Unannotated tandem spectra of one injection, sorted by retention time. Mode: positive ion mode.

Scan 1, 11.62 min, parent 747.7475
• 491.262 : 1000
• 744.837 : 793
• 745.604 : 786
• 497.300 : 755
• 745.516 : 710
• 744.546 : 580
• 498.312 : 549
• 142.936 : 527
• 492.262 : 519
• 745.421 : 504
• 744.377 : 489
• 621.470 : 473
• 745.849 : 473
• 587.407 : 428
• 700.212 : 428
• 341.283 : 420
• 200.962 : 412
• 508.584 : 412

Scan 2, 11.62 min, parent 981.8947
• 913.586 : 1000
• 914.586 : 489
• 915.583 : 206
• 226.947 : 202
• 916.596 : 170
• 685.395 : 152
• 522.603 : 148
• 979.687 : 131
• 783.420 : 116
• 475.236 : 114
• 362.930 : 105
• 862.907 : 105
• 158.969 : 92
• 445.246 : 92
• 632.340 : 92
• 660.351 : 92
• 209.960 : 90
• 645.407 : 90

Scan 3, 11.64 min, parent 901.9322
• 226.949 : 1000
• 699.443 : 957
• 801.548 : 741
• 783.544 : 674
• 799.525 : 537
• 700.449 : 433
• 802.547 : 427
• 657.437 : 409
• 591.256 : 402
• 592.254 : 378
• 585.343 : 372
• 674.430 : 372
• 800.531 : 372
• 503.292 : 357
• 701.442 : 335
• 673.428 : 326
• 513.315 : 314
• 656.426 : 314

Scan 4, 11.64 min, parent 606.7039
• 282.314 : 1000
• 164.921 : 944
• 603.461 : 748
• 604.402 : 626
• 423.385 : 617
• 362.931 : 533
• 142.932 : 505
• 430.936 : 495
• 184.890 : 477
• 311.151 : 467
• 337.105 : 467
• 564.491 : 467
• 172.974 : 458
• 310.316 : 421
• 605.080 : 421
• 226.948 : 411
• 449.303 : 411
• 587.432 : 411

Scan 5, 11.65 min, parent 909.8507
• 631.251 : 1000
• 226.949 : 872
• 537.223 : 475
• 555.238 : 389
• 905.673 : 354
• 581.207 : 350
• 556.247 : 343
• 613.232 : 300
• 701.447 : 300
• 539.388 : 296
• 538.213 : 269
• 566.889 : 261
• 770.864 : 253
• 634.870 : 249
• 362.924 : 245
• 702.852 : 234
• 537.153 : 230
• 774.530 : 230

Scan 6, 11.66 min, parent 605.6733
• 603.409 : 1000
• 603.457 : 944
• 226.947 : 446
• 603.331 : 425
• 313.264 : 316
• 292.855 : 306
• 164.920 : 295
• 269.960 : 280
• 600.382 : 280
• 526.203 : 269
• 265.961 : 264
• 348.261 : 254
• 564.484 : 254
• 518.322 : 233
• 447.906 : 228
• 436.200 : 223
• 495.900 : 223
• 158.959 : 218

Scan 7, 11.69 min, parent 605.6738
• 603.460 : 1000
• 164.917 : 257
• 502.382 : 153
• 472.895 : 115
• 158.961 : 110
• 602.521 : 110
• 284.301 : 103
• 449.829 : 101
• 189.126 : 97
• 506.292 : 97
• 293.206 : 94
• 301.219 : 94
• 305.152 : 94
• 121.103 : 92
• 524.780 : 92
• 603.732 : 85
• 290.279 : 83
• 283.314 : 80

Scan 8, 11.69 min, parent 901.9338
• 697.432 : 1000
• 799.523 : 631
• 800.532 : 568
• 226.950 : 551
• 698.430 : 451
• 591.256 : 441
• 835.470 : 327
• 782.529 : 313
• 685.428 : 305
• 656.430 : 294
• 673.423 : 294
• 531.234 : 285
• 801.535 : 271
• 657.433 : 269
• 699.423 : 269
• 599.352 : 263
• 781.515 : 258
• 389.225 : 244

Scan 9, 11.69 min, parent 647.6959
• 559.393 : 1000
• 561.400 : 313
• 629.476 : 290
• 645.467 : 245
• 630.477 : 243
• 560.400 : 207
• 434.332 : 155
• 558.392 : 144
• 426.262 : 132
• 644.539 : 132
• 577.403 : 126
• 631.466 : 123
• 645.550 : 119
• 611.433 : 108
• 407.273 : 104
• 463.344 : 101
• 628.531 : 96
• 226.944 : 94

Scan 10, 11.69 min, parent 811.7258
• 809.438 : 1000
• 583.256 : 870
• 555.214 : 542
• 146.115 : 469
• 809.526 : 406
• 556.225 : 359
• 226.951 : 297
• 155.176 : 287
• 694.425 : 281
• 116.070 : 266
• 266.853 : 261
• 227.061 : 255
• 421.244 : 255
• 535.432 : 255
• 121.105 : 250
• 112.066 : 245
• 542.384 : 245
• 333.159 : 240

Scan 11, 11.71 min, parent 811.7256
• 583.250 : 1000
• 809.449 : 850
• 555.220 : 788
• 809.533 : 565
• 329.022 : 513
• 588.466 : 389
• 584.258 : 363
• 769.517 : 363
• 587.467 : 342
• 709.540 : 342
• 355.239 : 316
• 368.894 : 301
• 573.478 : 285
• 807.560 : 285
• 648.153 : 264
• 713.447 : 259
• 743.197 : 259
• 478.193 : 254

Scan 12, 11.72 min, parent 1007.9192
• 939.609 : 1000
• 940.609 : 469
• 941.610 : 111
• 226.948 : 67
• 659.366 : 59
• 942.605 : 49
• 683.456 : 45
• 961.593 : 45
• 1003.645 : 41
• 339.152 : 40
• 539.384 : 40
• 895.533 : 40
• 943.621 : 39
• 269.148 : 38
• 276.140 : 38
• 562.551 : 38
• 250.997 : 37
• 557.324 : 36

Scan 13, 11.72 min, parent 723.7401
• 685.437 : 1000
• 495.298 : 903
• 243.083 : 759
• 470.265 : 759
• 469.283 : 744
• 721.388 : 669
• 285.242 : 556
• 720.502 : 541
• 686.436 : 519
• 720.833 : 474
• 721.492 : 444
• 339.267 : 436
• 685.511 : 429
• 138.036 : 406
• 260.085 : 406
• 705.470 : 399
• 533.347 : 376
• 135.117 : 361

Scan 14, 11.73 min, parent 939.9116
• 659.489 : 1000
• 683.491 : 414
• 660.495 : 355
• 777.706 : 314
• 684.493 : 174
• 313.334 : 126
• 347.159 : 117
• 936.808 : 101
• 497.406 : 86
• 778.693 : 85
• 661.489 : 80
• 338.336 : 74
• 365.178 : 65
• 937.772 : 56
• 405.221 : 55
• 812.637 : 53
• 779.700 : 52
• 576.619 : 51

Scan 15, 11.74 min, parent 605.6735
• 603.577 : 1000
• 603.528 : 155
• 164.948 : 102
• 135.110 : 92
• 462.435 : 86
• 57.984 : 74
• 253.155 : 74
• 109.120 : 70
• 475.402 : 70
• 239.279 : 69
• 347.287 : 69
• 386.925 : 69
• 277.268 : 67
• 305.275 : 64
• 151.147 : 63
• 320.221 : 62
• 322.332 : 62
• 447.396 : 62

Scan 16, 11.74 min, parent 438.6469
• 357.312 : 1000
• 399.286 : 963
• 109.124 : 871
• 302.953 : 852
• 158.995 : 833
• 436.365 : 833
• 371.242 : 796
• 191.213 : 759
• 436.831 : 741
• 358.012 : 722
• 301.247 : 685
• 436.305 : 556
• 436.473 : 444

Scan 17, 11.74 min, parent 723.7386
• 469.367 : 1000
• 495.388 : 954
• 685.567 : 918
• 285.295 : 539
• 686.567 : 397
• 470.372 : 393
• 562.444 : 356
• 311.320 : 342
• 407.360 : 320
• 720.649 : 306
• 721.631 : 301
• 385.255 : 279
• 653.424 : 265
• 721.985 : 251
• 483.424 : 242
• 605.654 : 242
• 97.046 : 237
• 362.345 : 233

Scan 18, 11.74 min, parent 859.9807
• 757.738 : 1000
• 758.751 : 353
• 494.659 : 325
• 723.639 : 304
• 857.838 : 212
• 449.390 : 175
• 516.468 : 165
• 759.754 : 151
• 760.676 : 143
• 501.452 : 133
• 657.602 : 129
• 207.135 : 123
• 562.436 : 119
• 678.283 : 119
• 436.365 : 117
• 478.409 : 113
• 585.567 : 107
• 758.893 : 107

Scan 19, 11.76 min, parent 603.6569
• 313.331 : 1000
• 601.646 : 693
• 293.258 : 623
• 291.247 : 544
• 600.480 : 482
• 292.250 : 473
• 537.282 : 473
• 601.600 : 473
• 243.223 : 456
• 601.001 : 430
• 338.336 : 421
• 406.042 : 421
• 301.271 : 412
• 319.280 : 412
• 318.228 : 403
• 587.678 : 403
• 381.416 : 395
• 488.877 : 395

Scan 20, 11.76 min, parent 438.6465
• 406.299 : 1000
• 371.230 : 736
• 412.492 : 694
• 308.194 : 653
• 436.297 : 653
• 180.077 : 625
• 304.961 : 597
• 310.263 : 597
• 371.155 : 597
• 436.946 : 597
• 374.355 : 583
• 433.471 : 583
• 301.231 : 542
• 185.171 : 500
• 273.773 : 500
• 305.211 : 486

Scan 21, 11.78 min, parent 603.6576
• 291.192 : 1000
• 601.448 : 881
• 600.504 : 696
• 293.213 : 533
• 164.920 : 504
• 601.960 : 459
• 600.823 : 429
• 314.293 : 400
• 472.300 : 393
• 313.280 : 385
• 428.353 : 385
• 469.362 : 378
• 601.269 : 370
• 133.103 : 363
• 235.123 : 363
• 554.240 : 363
• 558.906 : 363
• 350.267 : 355

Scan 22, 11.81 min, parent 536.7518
• 284.295 : 1000
• 534.604 : 924
• 533.828 : 757
• 469.365 : 697
• 340.353 : 598
• 397.164 : 417
• 336.922 : 401
• 534.338 : 401
• 256.269 : 394
• 495.295 : 379
• 247.161 : 356
• 282.311 : 349
• 317.285 : 333
• 286.297 : 326
• 533.325 : 326
• 142.937 : 303
• 447.765 : 288
• 453.476 : 288

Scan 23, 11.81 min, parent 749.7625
• 495.289 : 1000
• 746.842 : 272
• 226.959 : 236
• 514.370 : 212
• 747.573 : 209
• 237.216 : 201
• 747.629 : 196
• 710.373 : 171
• 528.028 : 168
• 746.521 : 168
• 709.383 : 166
• 614.514 : 160
• 747.850 : 141
• 117.966 : 139
• 485.279 : 133
• 495.574 : 133
• 496.297 : 133
• 312.257 : 130

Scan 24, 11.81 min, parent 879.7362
• 811.464 : 1000
• 812.462 : 390
• 583.247 : 194
• 226.951 : 168
• 430.915 : 151
• 813.474 : 141
• 875.127 : 130
• 783.535 : 126
• 325.332 : 122
• 876.691 : 122
• 749.511 : 115
• 291.198 : 113
• 355.178 : 113
• 844.425 : 113
• 513.334 : 111
• 212.981 : 109
• 814.493 : 109
• 833.595 : 109

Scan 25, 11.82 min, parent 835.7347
• 226.954 : 1000
• 566.885 : 659
• 702.871 : 471
• 832.679 : 447
• 583.250 : 428
• 158.961 : 409
• 634.872 : 385
• 270.982 : 322
• 581.229 : 317
• 729.572 : 312
• 637.406 : 303
• 731.566 : 303
• 831.662 : 269
• 522.577 : 264
• 584.260 : 245
• 107.051 : 240
• 238.034 : 236
• 135.006 : 231

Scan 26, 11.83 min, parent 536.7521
• 284.294 : 1000
• 471.803 : 249
• 282.277 : 242
• 282.311 : 199
• 429.240 : 189
• 478.200 : 176
• 142.941 : 166
• 269.334 : 166
• 533.348 : 166
• 533.769 : 166
• 242.281 : 152
• 495.317 : 149
• 521.305 : 149
• 264.269 : 146
• 156.137 : 142
• 226.947 : 142
• 307.815 : 132
• 252.272 : 129

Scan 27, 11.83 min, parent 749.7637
• 709.385 : 1000
• 747.847 : 894
• 495.292 : 706
• 711.378 : 581
• 736.595 : 450
• 746.515 : 394
• 311.260 : 387
• 746.845 : 387
• 231.161 : 375
• 747.431 : 350
• 562.422 : 344
• 647.466 : 331
• 607.510 : 325
• 710.388 : 325
• 602.464 : 319
• 148.035 : 312
• 514.378 : 312
• 215.255 : 306

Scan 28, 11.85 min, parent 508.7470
• 439.232 : 1000
• 164.954 : 913
• 371.230 : 885
• 371.332 : 855
• 453.889 : 840
• 279.225 : 769
• 437.312 : 754
• 503.921 : 725
• 155.093 : 696
• 439.271 : 696
• 434.466 : 681
• 440.229 : 667
• 388.931 : 652
• 497.043 : 638
• 264.313 : 623
• 301.966 : 609
• 505.388 : 594
• 277.908 : 580

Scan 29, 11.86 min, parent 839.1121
• 226.993 : 1000
• 583.361 : 781
• 835.626 : 571
• 836.639 : 510
• 582.359 : 429
• 703.003 : 400
• 430.991 : 357
• 584.363 : 300
• 105.089 : 295
• 835.692 : 295
• 327.285 : 267
• 309.268 : 248
• 566.995 : 248
• 581.345 : 243
• 280.292 : 238
• 443.322 : 238
• 140.097 : 233
• 331.091 : 229

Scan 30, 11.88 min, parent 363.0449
• 226.995 : 1000
• 158.997 : 200
• 361.308 : 68
• 227.997 : 66
• 361.269 : 64
• 160.001 : 61
• 206.165 : 55
• 229.005 : 51
• 226.143 : 49
• 360.310 : 45
• 152.171 : 43
• 288.362 : 40
• 293.259 : 40
• 319.249 : 40
• 208.245 : 38
• 360.411 : 38

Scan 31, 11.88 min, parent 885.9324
• 783.687 : 1000
• 883.801 : 506
• 784.703 : 465
• 591.371 : 392
• 867.790 : 386
• 609.386 : 263
• 685.595 : 260
• 785.700 : 253
• 513.416 : 250
• 627.496 : 244
• 599.495 : 240
• 599.539 : 225
• 883.935 : 225
• 781.665 : 221
• 814.630 : 215
• 882.645 : 215
• 749.666 : 212
• 628.545 : 203

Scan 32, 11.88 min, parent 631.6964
• 226.993 : 1000
• 362.996 : 656
• 158.994 : 554
• 430.991 : 510
• 628.631 : 420
• 599.475 : 401
• 629.666 : 401
• 242.984 : 338
• 629.599 : 319
• 463.984 : 287
• 239.269 : 280
• 261.165 : 280
• 337.324 : 280
• 589.644 : 280
• 322.310 : 274
• 420.967 : 274
• 532.523 : 274
• 190.938 : 267

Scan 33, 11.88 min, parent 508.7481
• 141.078 : 1000
• 421.298 : 1000
• 404.236 : 943
• 266.021 : 868
• 284.979 : 868
• 415.359 : 868
• 226.952 : 849
• 506.615 : 830
• 266.294 : 812
• 142.080 : 793
• 331.217 : 793
• 373.236 : 793
• 441.371 : 793
• 306.998 : 755
• 211.757 : 736
• 256.309 : 736
• 506.437 : 736
• 308.964 : 717

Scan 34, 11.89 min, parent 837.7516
• 226.995 : 1000
• 583.379 : 630
• 581.346 : 520
• 567.001 : 394
• 579.330 : 375
• 636.541 : 375
• 835.616 : 361
• 291.238 : 327
• 430.997 : 313
• 835.733 : 289
• 174.121 : 284
• 362.993 : 279
• 533.512 : 274
• 385.958 : 250
• 792.685 : 250
• 329.095 : 240
• 93.084 : 236
• 771.641 : 231

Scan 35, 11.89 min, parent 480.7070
• 205.123 : 1000
• 400.065 : 757
• 462.524 : 729
• 477.882 : 700
• 443.389 : 657
• 478.361 : 643
• 441.388 : 586
• 373.255 : 514

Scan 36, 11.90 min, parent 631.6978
• 226.955 : 1000
• 362.928 : 982
• 629.514 : 945
• 629.469 : 822
• 430.914 : 552
• 564.501 : 429
• 158.963 : 392
• 329.188 : 313
• 628.455 : 313
• 178.094 : 307
• 549.375 : 288
• 545.296 : 282
• 564.538 : 282
• 313.282 : 276
• 549.878 : 276
• 587.514 : 276
• 198.050 : 270
• 380.254 : 270

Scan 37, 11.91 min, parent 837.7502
• 226.951 : 1000
• 581.243 : 546
• 158.966 : 349
• 430.910 : 342
• 583.246 : 297
• 835.463 : 287
• 702.873 : 266
• 498.897 : 259
• 566.889 : 259
• 545.673 : 218
• 560.249 : 215
• 584.252 : 201
• 835.586 : 201
• 738.551 : 197
• 341.059 : 173
• 294.176 : 170
• 582.239 : 170
• 753.527 : 170

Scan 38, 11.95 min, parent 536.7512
• 284.297 : 1000
• 470.073 : 736
• 489.803 : 621
• 521.521 : 609
• 504.328 : 586
• 533.425 : 586
• 534.598 : 586
• 125.132 : 575
• 471.144 : 575
• 471.355 : 575
• 282.322 : 552
• 467.256 : 552
• 362.928 : 540
• 520.544 : 529
• 534.838 : 529
• 534.520 : 518
• 259.790 : 506
• 492.539 : 506

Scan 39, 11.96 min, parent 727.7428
• 685.435 : 1000
• 687.433 : 498
• 686.439 : 439
• 385.232 : 402
• 683.511 : 372
• 657.355 : 322
• 629.413 : 264
• 173.163 : 255
• 660.427 : 222
• 469.370 : 218
• 622.395 : 209
• 343.269 : 205
• 226.964 : 201
• 251.108 : 197
• 317.162 : 197
• 369.264 : 197
• 331.149 : 192
• 549.423 : 192

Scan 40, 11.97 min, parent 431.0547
• 226.950 : 1000
• 158.963 : 185
• 146.114 : 101
• 228.957 : 75
• 429.172 : 75
• 429.317 : 63
• 428.313 : 56
• 150.132 : 53
• 265.968 : 52
• 429.240 : 51
• 227.957 : 45
• 382.098 : 45
• 159.967 : 43
• 294.941 : 43
• 362.924 : 42
• 222.130 : 41
• 342.417 : 41
• 429.446 : 41

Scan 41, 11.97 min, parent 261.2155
• 259.086 : 1000
• 176.145 : 793
• 187.126 : 759
• 190.981 : 690
• 141.106 : 673
• 207.224 : 638
• 191.083 : 621

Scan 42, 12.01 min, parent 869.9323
• 867.630 : 1000
• 566.888 : 625
• 158.968 : 423
• 601.437 : 375
• 646.348 : 375
• 599.424 : 361
• 800.683 : 361
• 866.499 : 356
• 600.429 : 317
• 325.242 : 279
• 101.093 : 274
• 270.993 : 260
• 510.606 : 260
• 800.509 : 260
• 95.089 : 255
• 236.211 : 250
• 566.937 : 250
• 703.898 : 250

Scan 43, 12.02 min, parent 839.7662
• 837.475 : 1000
• 583.254 : 434
• 584.257 : 296
• 226.952 : 253
• 581.236 : 211
• 291.190 : 193
• 702.857 : 153
• 329.023 : 147
• 430.917 : 147
• 836.553 : 139
• 158.966 : 123
• 837.597 : 114
• 270.986 : 108
• 637.410 : 108
• 585.453 : 105
• 635.884 : 101
• 566.893 : 97
• 634.875 : 95

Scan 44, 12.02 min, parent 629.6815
• 317.207 : 1000
• 627.497 : 459
• 373.242 : 453
• 627.372 : 377
• 305.181 : 358
• 627.956 : 340
• 243.177 : 333
• 233.108 : 321
• 500.388 : 314
• 628.078 : 314
• 595.349 : 308
• 232.200 : 296
• 357.146 : 296
• 537.245 : 296
• 585.399 : 296
• 174.136 : 289
• 155.112 : 277
• 301.210 : 277

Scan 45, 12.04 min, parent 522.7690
• 520.582 : 1000
• 464.522 : 691
• 270.313 : 634
• 520.365 : 553
• 320.986 : 480
• 264.266 : 447
• 363.173 : 423
• 495.348 : 399
• 121.099 : 382
• 226.248 : 366
• 466.837 : 358
• 480.503 : 358
• 480.976 : 358
• 485.801 : 358
• 256.257 : 350
• 310.200 : 350
• 502.336 : 350
• 263.219 : 342

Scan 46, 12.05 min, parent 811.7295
• 583.251 : 1000
• 555.223 : 626
• 329.030 : 252
• 584.253 : 245
• 270.987 : 194
• 556.228 : 160
• 585.251 : 156
• 557.222 : 97
• 809.600 : 90
• 146.112 : 79
• 809.535 : 73
• 313.274 : 72
• 809.654 : 66
• 559.438 : 62
• 593.743 : 61
• 266.919 : 59
• 552.803 : 58
• 503.347 : 57

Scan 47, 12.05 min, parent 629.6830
• 317.212 : 1000
• 627.452 : 862
• 185.128 : 778
• 540.400 : 723
• 595.849 : 708
• 283.264 : 681
• 362.931 : 681
• 498.900 : 681
• 263.129 : 653
• 300.261 : 653
• 358.256 : 625
• 218.917 : 611
• 602.512 : 611
• 624.638 : 611
• 137.060 : 583
• 142.939 : 583
• 430.915 : 583
• 290.219 : 556

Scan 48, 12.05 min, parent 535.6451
• 284.293 : 1000
• 533.478 : 800
• 533.836 : 800
• 533.353 : 781
• 270.311 : 752
• 532.462 : 724
• 284.330 : 695
• 533.407 : 533
• 447.800 : 505
• 354.380 : 495
• 533.267 : 495
• 361.075 : 448
• 527.127 : 438
• 495.352 : 429
• 255.302 : 419
• 343.367 : 419
• 460.439 : 410
• 532.849 : 410

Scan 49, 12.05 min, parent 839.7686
• 837.476 : 1000
• 583.252 : 726
• 226.952 : 309
• 584.252 : 276
• 837.657 : 254
• 566.887 : 206
• 158.959 : 202
• 839.761 : 162
• 702.875 : 158
• 838.059 : 145
• 430.924 : 134
• 804.585 : 129
• 149.019 : 125
• 233.111 : 125
• 515.252 : 121
• 187.145 : 116
• 582.236 : 114
• 488.225 : 112

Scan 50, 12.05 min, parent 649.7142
• 407.273 : 1000
• 647.439 : 395
• 647.483 : 368
• 408.280 : 289
• 589.482 : 256
• 477.350 : 221
• 394.266 : 202
• 324.188 : 192
• 447.898 : 189
• 211.059 : 184
• 362.934 : 184
• 505.387 : 184
• 365.235 : 182
• 646.507 : 182
• 297.118 : 169
• 313.271 : 167
• 629.227 : 162
• 631.494 : 152

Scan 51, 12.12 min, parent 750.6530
• 709.381 : 1000
• 711.377 : 543
• 710.382 : 476
• 712.385 : 252
• 710.458 : 73
• 746.549 : 70
• 747.547 : 67
• 694.362 : 66
• 713.388 : 54
• 695.351 : 49
• 696.347 : 46
• 433.322 : 45
• 748.612 : 43
• 693.351 : 41
• 653.314 : 38
• 747.850 : 38
• 315.063 : 38
• 710.695 : 37

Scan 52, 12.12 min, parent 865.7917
• 583.252 : 1000
• 863.487 : 756
• 270.984 : 625
• 597.416 : 565
• 610.258 : 482
• 226.957 : 452
• 639.481 : 440
• 584.259 : 369
• 585.245 : 363
• 313.267 : 333
• 153.157 : 321
• 246.798 : 321
• 862.711 : 310
• 611.277 : 304
• 759.603 : 304
• 389.846 : 298
• 419.247 : 280
• 609.271 : 280

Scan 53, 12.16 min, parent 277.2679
• 197.907 : 1000
• 163.946 : 982
• 133.025 : 929
• 149.027 : 911
• 258.188 : 750
• 275.111 : 697
• 170.100 : 661
• 261.145 : 625
• 275.163 : 625

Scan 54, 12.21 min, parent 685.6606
• 683.847 : 1000
• 683.073 : 293
• 179.174 : 272
• 221.219 : 175
• 431.177 : 172
• 521.695 : 169
• 622.416 : 160
• 261.233 : 157
• 684.042 : 157
• 682.972 : 154
• 548.719 : 148
• 321.060 : 145
• 227.094 : 142
• 620.886 : 139
• 276.338 : 136
• 430.335 : 136
• 433.358 : 136
• 620.974 : 133

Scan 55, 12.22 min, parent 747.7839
• 709.805 : 1000
• 710.809 : 371
• 711.806 : 313
• 712.810 : 73
• 745.967 : 56
• 693.768 : 46
• 653.702 : 42
• 694.762 : 34
• 745.292 : 33
• 670.907 : 30
• 631.808 : 29
• 746.078 : 27
• 710.027 : 27
• 563.809 : 23
• 677.761 : 23
• 453.502 : 21
• 495.853 : 21
• 519.672 : 21

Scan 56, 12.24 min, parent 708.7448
• 495.415 : 1000
• 663.653 : 638
• 496.418 : 634
• 551.494 : 461
• 664.656 : 378
• 552.501 : 252
• 439.337 : 200
• 607.568 : 165
• 665.663 : 152
• 497.415 : 94
• 608.577 : 81
• 383.257 : 71
• 705.723 : 63
• 617.644 : 61
• 440.337 : 57
• 295.248 : 52
• 131.112 : 49
• 412.352 : 49

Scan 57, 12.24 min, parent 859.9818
• 757.823 : 1000
• 758.828 : 665
• 583.427 : 371
• 857.471 : 294
• 489.508 : 243
• 503.517 : 237
• 573.561 : 221
• 207.164 : 213
• 607.435 : 210
• 858.460 : 207
• 759.831 : 204
• 841.761 : 199
• 701.020 : 183
• 857.869 : 172
• 473.546 : 158
• 756.803 : 158
• 315.285 : 153
• 857.936 : 153

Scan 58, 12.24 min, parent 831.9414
• 729.784 : 1000
• 173.131 : 934
• 181.096 : 405
• 501.500 : 395
• 730.790 : 338
• 581.410 : 324
• 731.768 : 310
• 197.149 : 276
• 242.995 : 276
• 581.475 : 252
• 699.704 : 252
• 817.530 : 248
• 351.357 : 243
• 355.090 : 243
• 478.496 : 233
• 489.481 : 229
• 199.158 : 224
• 405.298 : 224

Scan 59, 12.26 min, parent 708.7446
• 663.455 : 1000
• 495.266 : 667
• 664.454 : 643
• 496.270 : 338
• 551.329 : 338
• 439.202 : 203
• 607.389 : 198
• 552.331 : 184
• 665.459 : 80
• 608.394 : 76
• 440.206 : 67
• 383.145 : 62
• 497.273 : 61
• 553.341 : 60
• 498.274 : 42
• 327.079 : 40
• 705.469 : 27
• 663.364 : 26

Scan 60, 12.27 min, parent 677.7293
• 663.454 : 1000
• 495.268 : 954
• 551.330 : 516
• 664.458 : 413
• 439.199 : 199
• 496.268 : 171
• 607.391 : 131
• 440.212 : 122
• 675.524 : 92
• 470.361 : 87
• 519.375 : 79
• 659.514 : 76
• 520.370 : 73
• 608.392 : 73
• 665.454 : 72
• 106.053 : 70
• 472.893 : 70
• 632.497 : 67

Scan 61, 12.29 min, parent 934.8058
• 865.769 : 1000
• 866.775 : 590
• 277.263 : 236
• 227.019 : 219
• 271.160 : 184
• 931.840 : 184
• 551.438 : 178
• 277.221 : 170
• 867.770 : 162
• 583.424 : 160
• 584.436 : 154
• 273.178 : 131
• 931.945 : 125
• 274.229 : 119
• 517.416 : 119
• 534.445 : 113
• 799.913 : 109
• 865.872 : 109

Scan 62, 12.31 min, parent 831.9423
• 173.130 : 1000
• 729.784 : 417
• 583.430 : 381
• 730.798 : 238
• 523.636 : 189
• 686.647 : 181
• 178.207 : 168
• 828.948 : 161
• 173.164 : 137
• 65.076 : 132
• 218.984 : 132
• 168.171 : 130
• 501.512 : 127
• 731.813 : 127
• 175.175 : 124
• 171.120 : 122
• 172.169 : 122
• 299.284 : 122

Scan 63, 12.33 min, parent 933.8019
• 865.512 : 1000
• 866.518 : 504
• 551.268 : 333
• 867.511 : 260
• 271.082 : 228
• 931.569 : 216
• 930.673 : 203
• 931.638 : 181
• 273.093 : 175
• 583.253 : 140
• 726.465 : 118
• 552.270 : 113
• 864.493 : 113
• 699.447 : 103
• 839.492 : 103
• 863.488 : 103
• 589.486 : 98
• 277.183 : 91

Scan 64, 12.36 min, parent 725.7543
• 685.437 : 1000
• 686.442 : 547
• 687.444 : 135
• 688.445 : 36
• 483.290 : 17
• 291.189 : 15
• 685.367 : 14
• 333.165 : 12
• 685.787 : 11
• 722.506 : 10
• 467.385 : 10

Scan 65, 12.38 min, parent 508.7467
• 506.441 : 1000
• 506.659 : 924
• 390.298 : 723
• 318.847 : 677
• 499.437 : 662
• 505.432 : 647
• 381.249 : 616
• 431.241 : 585
• 465.439 : 554
• 429.091 : 539
• 505.598 : 539

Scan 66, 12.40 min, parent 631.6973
• 227.036 : 1000
• 363.064 : 860
• 431.075 : 494
• 629.794 : 412
• 629.718 : 375
• 536.500 : 309
• 319.366 : 247
• 379.427 : 222
• 628.334 : 206
• 306.341 : 202
• 291.307 : 194
• 374.392 : 194
• 554.587 : 185
• 515.593 : 181
• 531.734 : 181
• 628.728 : 181
• 295.046 : 173
• 116.920 : 169

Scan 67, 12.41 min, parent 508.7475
• 506.751 : 1000
• 474.494 : 965
• 302.300 : 895
• 128.153 : 842
• 240.178 : 807
• 205.202 : 789
• 417.005 : 789
• 363.061 : 702
• 469.155 : 702
• 471.974 : 702
• 505.663 : 702
• 381.341 : 684
• 505.573 : 684
• 439.308 : 667
• 477.651 : 667
• 410.241 : 649
• 372.306 : 631
• 369.028 : 614

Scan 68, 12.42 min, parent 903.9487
• 839.813 : 1000
• 840.815 : 339
• 837.802 : 131
• 583.475 : 121
• 838.801 : 119
• 841.814 : 111
• 227.036 : 101
• 899.969 : 84
• 900.961 : 82
• 703.132 : 79
• 901.939 : 79
• 901.889 : 77
• 584.486 : 66
• 732.555 : 66
• 159.024 : 62
• 377.441 : 60
• 203.106 : 58
• 350.263 : 57

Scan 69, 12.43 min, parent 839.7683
• 583.362 : 1000
• 837.642 : 455
• 617.630 : 306
• 584.369 : 218
• 226.993 : 205
• 581.342 : 132
• 567.002 : 99
• 379.359 : 93
• 837.743 : 81
• 837.782 : 74
• 430.997 : 68
• 362.999 : 63
• 193.120 : 61
• 616.615 : 61
• 770.981 : 59
• 301.269 : 55
• 634.999 : 55
• 585.365 : 53

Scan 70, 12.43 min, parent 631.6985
• 226.997 : 1000
• 362.999 : 561
• 430.995 : 453
• 629.604 : 416
• 618.076 : 267
• 158.991 : 258
• 319.288 : 244
• 375.314 : 240
• 214.194 : 231
• 628.749 : 231
• 173.044 : 217
• 629.213 : 217
• 475.423 : 213
• 317.261 : 208
• 334.303 : 199
• 284.348 : 195
• 439.367 : 195
• 593.590 : 195

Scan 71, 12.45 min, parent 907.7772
• 839.650 : 1000
• 840.654 : 494
• 226.992 : 436
• 583.363 : 408
• 841.651 : 271
• 362.995 : 129
• 634.992 : 121
• 905.847 : 112
• 904.812 : 105
• 430.990 : 97
• 702.989 : 97
• 842.626 : 96
• 584.366 : 94
• 837.624 : 76
• 601.521 : 75
• 784.751 : 75
• 345.093 : 73
• 237.115 : 72

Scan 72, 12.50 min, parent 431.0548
• 226.950 : 1000
• 158.963 : 293
• 429.263 : 103
• 429.171 : 83
• 294.956 : 77
• 429.374 : 70
• 429.312 : 51
• 178.152 : 49
• 428.238 : 47
• 167.071 : 43
• 200.905 : 39
• 227.954 : 38
• 362.191 : 37
• 362.932 : 37
• 219.135 : 36
• 355.234 : 36
• 216.923 : 35
• 227.983 : 34

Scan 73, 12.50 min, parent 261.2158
• 201.083 : 1000
• 180.987 : 913
• 255.910 : 783
• 259.120 : 631

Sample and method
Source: Cyanobacteria
Acquired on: maXis
Preparation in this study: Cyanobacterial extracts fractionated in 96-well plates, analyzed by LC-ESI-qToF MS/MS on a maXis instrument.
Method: LC-ESI-qToF MS/MS, maXis
Title: Cyanobacteria
